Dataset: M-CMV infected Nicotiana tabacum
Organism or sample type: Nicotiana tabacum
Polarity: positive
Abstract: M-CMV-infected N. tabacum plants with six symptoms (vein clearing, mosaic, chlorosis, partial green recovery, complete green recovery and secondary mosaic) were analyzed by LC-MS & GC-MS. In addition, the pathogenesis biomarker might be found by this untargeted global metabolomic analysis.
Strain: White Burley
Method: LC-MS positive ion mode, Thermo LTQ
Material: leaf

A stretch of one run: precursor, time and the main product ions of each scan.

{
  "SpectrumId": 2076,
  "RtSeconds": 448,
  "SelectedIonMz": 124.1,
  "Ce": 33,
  "peak_list": [[106.9, 999], [123.9, 605], [67.9, 78], [106.0, 44]]
}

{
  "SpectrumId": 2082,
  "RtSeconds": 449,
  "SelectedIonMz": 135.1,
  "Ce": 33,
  "peak_list": [[135.1, 999], [89.0, 231], [117.8, 75], [107.0, 62], [116.8, 55], [115.9, 31], [107.9, 23], [106.1, 13], [72.8, 12], [74.0, 12], [102.0, 10], [103.1, 6], [87.9, 5]]
}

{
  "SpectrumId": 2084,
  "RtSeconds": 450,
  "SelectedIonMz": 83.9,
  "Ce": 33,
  "peak_list": [[83.9, 999]]
}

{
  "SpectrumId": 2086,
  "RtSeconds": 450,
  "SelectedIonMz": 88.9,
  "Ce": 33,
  "peak_list": [[88.9, 999], [60.9, 99]]
}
